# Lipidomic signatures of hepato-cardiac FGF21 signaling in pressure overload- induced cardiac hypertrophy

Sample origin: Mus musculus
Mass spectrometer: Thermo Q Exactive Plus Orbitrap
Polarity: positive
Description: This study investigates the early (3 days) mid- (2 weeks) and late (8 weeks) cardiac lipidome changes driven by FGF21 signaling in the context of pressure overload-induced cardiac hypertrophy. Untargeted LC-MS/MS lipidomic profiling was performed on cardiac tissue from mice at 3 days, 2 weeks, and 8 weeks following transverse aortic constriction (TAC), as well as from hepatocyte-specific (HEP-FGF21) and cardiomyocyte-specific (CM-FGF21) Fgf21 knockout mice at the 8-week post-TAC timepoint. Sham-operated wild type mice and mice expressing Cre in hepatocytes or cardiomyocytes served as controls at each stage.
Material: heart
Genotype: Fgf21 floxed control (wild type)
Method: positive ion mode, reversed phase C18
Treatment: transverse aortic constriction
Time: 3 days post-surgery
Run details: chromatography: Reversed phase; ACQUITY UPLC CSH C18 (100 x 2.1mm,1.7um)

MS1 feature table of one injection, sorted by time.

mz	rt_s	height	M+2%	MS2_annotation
243.183	31	7.9e6	-
485.358	31	7.0e6	-
225.209	31	3.6e6	-
211.194	31	2.6e6	-
239.225	31	2.0e6	-
204.170	33	3.3e7	-	C9H22N3O2+
316.211	33	2.4e7	-
384.771	33	1.2e7	-
202.180	33	6.8e6	-	C11H24NO2+
272.185	33	4.0e6	-	C14H26NO4+
239.148	33	3.9e6	-
362.758	33	3.6e6	-
344.227	33	3.3e6	-
162.129	33	3.0e6	-
388.253	33	3.0e6	-	C16H38NO9+
504.347	33	2.5e6	-
195.122	33	2.3e6	-
283.175	33	2.3e6	-
162.112	33	2.2e6	-
432.280	33	1.9e6	-
188.175	35	5.9e6	-	N1-Acetylspermidine, C9H21N3O [M+H]+
300.199	35	5.5e6	-
170.066	37	6.1e6	-
151.035	37	4.8e6	17
251.185	37	1.9e6	-
583.377	39	5.4e6	-
344.206	39	4.7e6	-	C17H30NO6+
316.248	39	2.6e6	-	CAR 10:0, C17H33NO4 [M+H]+
342.263	41	2.5e6	-	CAR 12:1, C19H35NO4 [M+H]+
432.250	45	7.7e6	-
344.279	45	5.3e6	-
346.310	45	3.9e6	-
368.279	45	3.4e6	-	CAR 14:2, C21H37NO4 [M+H]+
724.966	45	2.8e6	-
412.305	45	2.6e6	-	CAR 16:2;O, C23H41NO5 [M+H]+
483.646	45	1.9e6	-
388.305	48	3.0e6	-	C21H42NO5+
304.299	49	1.7e7	-	Benzododecinium, C21H38N [M]+
370.295	49	9.0e6	-
396.310	51	1.7e7	-	CAR 16:2, C23H41NO4 [M+H]+
414.321	51	3.4e6	-
567.364	51	2.7e6	-
440.336	53	1.3e7	-	CAR 18:2;O, C25H45NO5 [M+H]+
568.339	55	3.6e7	-	LPC 22:6, C30H50NO7P [M+H]+
422.326	55	6.1e6	3	CAR 18:3, C25H43NO4 [M+H]+
372.310	57	2.1e7	-
279.158	57	1.8e6	-
544.339	59	1.2e7	-	LPC 20:4, C28H50NO7P [M+H]+
416.336	59	1.1e7	-	CAR 16:0;O, C23H45NO5 [M+H]+
494.323	59	2.6e6	-
850.541	59	2.3e6	-
418.352	59	2.1e6	-
398.326	61	2.2e7	3	C23H44NO4+
332.331	63	1.3e8	3	C23H42N+
520.339	63	5.5e7	5	LPC 18:2, C26H50NO7P [M+H]+
442.352	63	1.3e7	4
448.341	63	3.4e6	-	CAR 20:4, C27H45NO4 [M+H]+
424.341	64	6.9e7	4	C25H46NO4+
590.426	64	3.7e6	-	C31H60NO9+
634.452	64	3.0e6	-	Nonoxynol-9, C33H60O10 [M+NH4]+
546.399	66	4.6e6	-
546.355	66	2.6e6	6
303.231	66	2.6e6	-
502.373	68	4.1e6	-	C27H52NO7+
458.347	69	3.0e6	-
366.336	69	2.0e6	-
466.293	71	4.8e6	-	LPE 17:1, C22H44NO7P [M+H]+
414.321	71	2.1e6	-
300.289	71	1.9e6	-
484.379	72	2.1e6	-
604.406	72	1.9e6	-
496.339	76	3.5e8	4
360.362	76	3.4e7	4
530.346	76	1.0e7	-	C31H48NO6+
518.321	76	8.5e6	3
502.314	76	7.2e6	-	C29H44NO6+
485.290	76	6.0e6	-	C29H41O6+
544.362	76	3.2e6	-
586.409	76	2.0e6	-
400.341	78	6.4e7	3	C23H46NO4+
522.354	80	3.6e7	5
454.292	80	4.0e6	-	LPE 16:0, C21H44NO7P [M+H]+
444.367	80	2.7e6	-	CAR 18:0;O, C25H49NO5 [M+H]+
426.357	81	6.9e7	4	C25H48NO4+
368.351	86	1.9e6	-
360.362	87	5.0e7	3	C25H46N+
682.363	87	9.0e6	7
654.332	87	6.9e6	7
724.410	87	5.4e6	9
637.305	87	4.3e6	7
738.426	87	3.7e6	9
696.378	87	3.1e6	8
452.373	87	2.4e6	4	C27H50NO4+
510.355	90	3.8e6	5
524.371	106	2.6e8	5
546.352	106	8.9e6	4
1047.733	106	3.9e6	19
582.423	106	2.4e6	6
428.373	109	1.5e7	4
482.324	113	6.3e6	4
454.389	113	3.1e6	4	CAR 20:1, C27H51NO4 [M+H]+
430.388	113	2.6e6	4
422.399	118	2.3e6	4
388.394	124	6.7e6	4
440.410	130	6.9e7	5	C27H54NO3+
381.297	177	4.4e6	-
747.593	177	3.7e6	10
391.284	183	3.6e6	3
436.342	183	2.1e6	4
468.441	190	4.2e7	5
708.416	194	1.9e7	10
722.431	194	1.2e7	10
666.369	194	1.1e7	7
621.311	194	5.6e6	7	C33H51O7P2+
680.384	194	5.3e6	8
638.337	194	4.3e6	6
679.364	194	2.6e6	9
694.400	194	1.8e6	7
679.563	199	4.9e6	10
340.284	199	4.5e6	-
723.589	202	1.4e7	12
362.297	202	8.1e6	-
368.425	208	2.5e6	3
385.273	212	1.8e6	-	C25H37O3+
723.589	213	1.1e7	12
362.297	213	3.4e6	-
540.426	217	1.5e7	6	C31H58NO6+
481.874	242	3.9e6	-
503.887	247	7.7e6	-
1006.767	247	2.7e6	21
707.594	259	2.0e6	9
354.300	259	2.0e6	-
503.887	261	3.2e6	-
422.399	264	2.6e7	4
554.441	265	9.1e6	6	C32H60NO6+
751.619	265	5.6e6	12
376.313	265	3.4e6	-
828.553	268	8.4e6	14	PC 40:9, C48H78NO8P [M+H]+
878.568	283	1.2e7	17	PC 44:12, C52H80NO8P [M+H]+
786.507	283	4.4e6	12
754.538	284	2.3e6	10
751.620	284	3.6e6	11
804.553	286	4.9e6	13	PC 38:7, C46H78NO8P [M+H]+
675.544	288	2.2e6	8	SM 32:1;O2, C37H75N2O6P [M+H]+
568.457	291	5.5e6	6	C33H62NO6+
778.534	292	3.3e7	-	PC 36:6, C44H76NO8P [M+H]+
800.519	292	2.1e6	10	C44H76NO8P [M+Na]+
780.551	298	1.7e7	11	PC 36:5, C44H78NO8P [M+H]+
645.476	298	3.5e6	-
701.560	299	1.3e7	10
854.568	301	1.0e7	16	PC 42:10, C50H80NO8P [M+H]+
826.534	307	3.0e6	12
804.547	308	7.2e7	12	C46H78NO8P [M+H]+
599.503	308	2.7e6	9
880.584	308	2.7e6	17	PC 44:11, C52H82NO8P [M+H]+
736.491	310	2.0e6	10
754.538	313	6.2e6	11
902.574	316	2.4e6	17
625.518	317	4.0e6	11
184.073	317	3.0e6	-	C5H15NO4P+
770.512	317	2.0e6	13
830.563	318	1.0e9	11
762.506	320	1.1e7	11
812.523	320	2.2e6	14
852.547	323	5.7e6	11
730.539	324	2.1e7	10	PC 32:2, C40H76NO8P [M+H]+
888.621	325	2.3e6	15
689.560	329	8.8e6	8
517.902	329	2.8e6	-
601.519	329	2.2e6	8	C39H70O5 [M+H-H2O]+
792.549	333	4.5e7	11	C45H79NO8P+
169.170	333	1.9e6	-
788.521	339	1.1e8	11
810.503	339	1.8e6	12
764.559	340	2.6e6	12
806.565	341	1.3e8	14
856.584	341	1.1e7	16	PC 42:9, C50H82NO8P [M+H]+
780.554	342	3.9e7	-
756.554	343	4.2e7	11	PC 34:3, C42H78NO8P [M+H]+
832.582	347	1.7e7	12
719.571	347	1.1e7	9
575.503	347	3.4e6	8
790.574	348	2.1e6	21	PC O-38:7, C46H80NO7P [M+H]+
764.544	348	2.0e6	10	C40H79NO10P+
818.568	349	1.1e7	13	C47H81NO8P+
750.507	355	1.8e6	13
782.564	356	1.5e8	11
814.573	356	1.6e7	-
768.555	357	6.5e6	11
804.551	357	5.0e6	-
840.622	357	1.9e6	13
582.472	359	2.6e6	6	C34H64NO6+
814.539	363	2.6e6	14
751.584	363	1.9e6	13
764.524	364	6.7e6	12
776.524	370	7.5e6	-
369.351	370	3.9e6	-	C27H45+
744.554	372	3.0e7	10
756.554	372	2.3e7	11	PC 34:3, C42H78NO8P [M+H]+
816.588	372	1.1e7	15
790.539	372	9.4e6	-
794.570	372	8.4e6	13
776.559	372	5.8e6	-
882.600	372	2.3e6	16	PC 44:10, C52H84NO8P [M+H]+
730.538	372	1.8e6	12
828.548	374	6.0e6	-
822.597	374	5.6e6	13	C47H85NO8P+
858.600	374	3.3e6	16	PC 42:8, C50H84NO8P [M+H]+
725.556	374	2.3e6	-
651.534	376	5.1e6	10
864.622	376	4.1e6	-
928.591	377	4.0e6	-	PI 40:6, C49H83O13P [M+NH4]+
703.575	379	2.0e8	8
450.429	379	3.1e6	-	C29H56NO2+
806.565	381	4.1e9	11	PC 38:6, C46H80NO8P [M+H]+
184.073	381	1.4e7	-	C5H15NO4P+
201.766	381	5.2e6	-
790.576	381	3.0e6	22	PC O-38:7, C46H80NO7P [M+H]+
740.522	381	4.9e6	-	C41H75NO8P+
772.528	383	5.6e7	12	C45H75NO7P+
706.539	387	4.9e7	9	PC 30:0, C38H76NO8P [M+H]+
770.569	388	4.2e6	-	C43H81NO8P+
167.154	388	2.2e6	-
778.575	390	2.8e6	-
771.573	391	2.1e6	-
832.580	392	4.5e8	15	PC 40:7, C48H82NO8P [M+H]+
854.564	393	1.8e6	18
836.541	395	7.5e7	14	PS 40:6, C46H78NO10P [M+H]+
167.154	395	2.2e6	-	C10H19N2+
729.591	396	2.6e7	9
792.554	402	3.5e6	-
224.128	402	2.1e6	-	C12H18NO3+
734.513	402	2.0e6	15
732.554	403	1.2e8	11
627.535	403	7.7e7	10
766.574	403	5.9e6	-	PC O-36:5, C44H80NO7P [M+H]+
887.542	403	2.5e6	14
904.589	405	3.9e7	15
887.563	405	1.8e7	15
904.568	405	6.5e6	15
858.599	407	1.5e7	18	PC 42:8, C50H84NO8P [M+H]+
764.522	409	8.6e8	12	PE 38:6, C43H74NO8P [M+H]+
623.503	409	5.0e6	14
653.550	409	2.1e6	12
858.580	409	1.8e6	13
782.565	410	1.6e9	13
184.073	410	7.5e6	-	C5H15NO4P+
790.570	410	2.1e6	-	C46H81NO7P+
167.154	410	1.8e6	-	C10H19N2+
748.528	414	5.7e6	-	C43H75NO7P+
722.512	416	4.1e6	10	C41H73NO7P+
808.582	419	6.2e8	14
603.534	419	1.2e7	7	C39H72O5 [M+H-H2O]+
880.591	419	4.1e6	13	C45H87NO13P+
774.543	419	2.2e6	-	C45H77NO7P+
863.565	419	2.0e6	-	C45H83O13P [M+H]+
790.537	421	5.4e8	11
705.591	421	5.0e7	9
820.582	421	1.9e7	13	C47H83NO8P+
649.519	421	3.6e6	-
700.572	421	2.3e6	15	HexCer 34:1;O2, C40H77NO8 [M+H]+
577.519	422	3.4e7	8
766.559	422	1.7e7	11
749.533	422	5.2e6	12	C40H77O10P [M+H]+
790.569	425	6.2e8	15
184.073	425	8.6e6	-	C5H15NO4P+
758.566	427	1.3e9	7	PC 34:2, C42H80NO8P [M+H]+
834.600	427	1.8e7	15
812.541	427	5.3e6	11	C44H79NO10P+
780.552	431	2.8e6	-	C42H80NNaO8P+
838.558	431	2.2e6	18
817.557	437	1.8e6	-
717.591	437	9.5e6	10	SM 35:1;O2, C40H81N2O6P [M+H]+
184.073	437	3.7e6	-
167.154	437	2.0e6	-	C10H19N2+
820.584	439	1.1e8	13	C47H83NO8P+
816.589	439	7.9e7	16	PC O-40:8, C48H82NO7P [M+H]+
784.580	440	4.4e8	10
740.524	440	5.9e7	10
788.543	442	2.4e6	-
603.535	444	2.9e6	11	C39H71O4+
846.600	446	3.2e6	17
720.555	448	1.9e7	10	PC 31:0, C39H78NO8P [M+H]+
790.559	449	4.8e6	-
792.585	450	2.3e8	13	C46H83NO7P+
629.550	452	3.5e6	9
778.539	452	2.8e6	-
766.538	452	7.5e7	12	C43H77NO8P+
836.606	457	2.6e6	-
818.604	459	8.0e7	14	PC O-40:7, C48H84NO7P [M+H]+
716.524	459	2.8e7	9	C39H75NO8P+
743.608	459	3.3e6	11	SM 37:2;O2, C42H83N2O6P [M+H]+
793.557	459	3.0e6	-
808.583	461	9.5e7	-
790.540	461	2.9e6	-	C45H77NO8P+
1464.041	461	2.6e6	44
184.073	461	2.3e6	-	C5H15NO4P+
748.525	463	5.5e8	7
766.573	463	1.2e8	12	C44H81NO7P+
746.572	463	1.6e7	-
607.508	463	2.1e6	14
692.559	463	1.8e6	9	PC O-30:0, C38H78NO7P [M+H]+
1496.046	464	1.5e7	31
835.631	464	1.9e6	20
747.575	467	5.1e6	-
860.615	468	2.3e6	17
778.538	470	3.0e7	12	PE 39:6, C44H76NO8P [M+H]+
742.539	472	2.6e7	10
796.583	474	3.4e7	12
804.589	474	5.0e6	10	C47H83NO7P+
774.541	476	2.5e8	9	C45H77NO7P+
810.599	476	2.4e7	13	PC 38:4, C46H84NO8P [M+H]+
718.575	478	2.6e6	10	PC O-32:1, C40H80NO7P [M+H]+
804.554	478	1.9e6	-	C46H78NO8P [M+H]+
167.154	479	2.2e6	-	C10H19N2+
224.128	479	1.8e6	-	C12H18NO3+
796.525	480	2.1e6	12	C45H76NNaO7P+
822.600	481	6.2e6	14	C47H85NO8P+
750.544	486	9.0e6	11
768.590	488	2.4e7	10	PC O-36:4, C44H82NO7P [M+H]+
742.576	488	2.0e7	11	PC O-34:3, C42H80NO7P [M+H]+
766.540	493	9.4e6	9	C43H77NO8P+
804.590	494	9.6e6	11	C47H83NO7P+
794.605	497	4.1e7	12
772.585	497	2.5e7	10	C43H83NO8P+
776.560	498	4.2e6	13
856.578	499	3.5e6	-	C48H84NO8P [M+Na]+
798.602	499	2.5e6	18	C45H85NO8P+
810.602	500	4.1e7	15	PC 38:4, C46H84NO8P [M+H]+
724.528	501	6.2e7	9	C41H75NO7P+
820.623	501	5.6e6	13	PC O-40:6, C48H86NO7P [M+H]+
208.773	502	4.3e6	-
834.596	504	3.4e9	12	PC 40:6, C48H84NO8P [M+H]+
731.607	504	9.5e7	10	SM 36:1;O2, C41H83N2O6P [M+H]+
184.073	504	1.1e7	-	C5H15NO4P+
837.589	504	6.5e6	-
744.590	507	1.3e7	-
792.554	509	1.2e7	13
754.538	509	4.9e6	-
750.542	510	4.6e7	10	C43H77NO7P+
860.613	510	1.9e7	17
768.553	510	1.9e6	-
762.542	513	3.1e6	13
734.566	515	6.5e8	10
1468.129	515	1.7e7	40
793.593	515	2.5e6	-
1484.102	515	2.5e6	44
756.551	518	2.4e6	-
770.604	519	6.6e6	11
682.541	521	2.2e6	10
776.556	522	1.0e7	12	C45H79NO7P+
1494.145	523	6.7e6	36
167.154	524	2.2e6	-	C10H19N2+
700.528	528	1.2e7	9	C39H75NO7P+
783.569	528	2.3e6	-
1460.103	528	1.8e6	41
757.625	530	2.2e7	7	SM 38:2;O2, C43H85N2O6P [M+H]+
184.073	531	5.8e6	-	C5H15NO4P+
760.582	532	1.1e9	11
782.565	532	5.2e6	-	C42H82NNaO8P+
762.543	535	1.2e7	16
752.560	536	3.3e6	11
538.519	536	2.8e6	8	Cer 34:1;O2, C34H67NO3 [M+H]+
520.508	536	2.2e6	7	Cer 34:1;O2, C34H67NO3 [M+H-H2O]+
768.553	541	2.7e6	12
820.619	541	2.0e6	19	PC O-40:6, C48H86NO7P [M+H]+
726.543	542	5.7e6	12	C41H77NO7P+
184.073	544	6.7e6	-	C5H15NO4P+
792.552	546	1.4e9	12	PE 40:6, C45H78NO8P [M+H]+
810.598	546	1.3e9	14	PC 38:4, C46H84NO8P [M+H]+
651.534	546	9.4e6	11
893.672	546	2.0e6	23
184.073	547	7.0e6	-	C5H15NO4P+
879.658	547	2.8e6	20
786.601	550	2.4e8	12	PC 36:2, C44H84NO8P [M+H]+
818.567	551	1.9e7	14
809.654	551	2.5e6	-
790.560	551	2.4e6	-
836.614	553	2.1e8	14
751.547	555	2.4e6	-
848.614	556	4.6e6	18	C49H87NO8P+
692.523	556	2.7e6	10	PE 32:0, C37H74NO8P [M+H]+
605.550	556	2.6e6	11	C39H74O5 [M+H-H2O]+
834.583	559	4.6e6	-
750.544	561	5.1e6	-	C43H77NO7P+
733.622	563	4.3e6	10	SM 36:0;O2, C41H85N2O6P [M+H]+
794.604	568	2.3e6	15	PC O-38:5, C46H84NO7P [M+H]+
818.604	569	3.9e7	13	PC O-40:7, C48H84NO7P [M+H]+
786.595	571	5.6e8	11	PC 36:2, C44H84NO8P [M+H]+
718.539	572	1.4e7	9	PE 34:1, C39H76NO8P [M+H]+
808.581	572	4.6e6	-
663.455	574	5.2e7	10
680.481	574	1.5e7	9
813.619	574	7.2e6	6
750.559	576	8.7e7	13
764.575	576	5.0e7	14
708.513	576	2.5e7	10
722.528	576	1.3e7	11
736.543	576	7.3e6	-
778.591	576	3.4e6	12
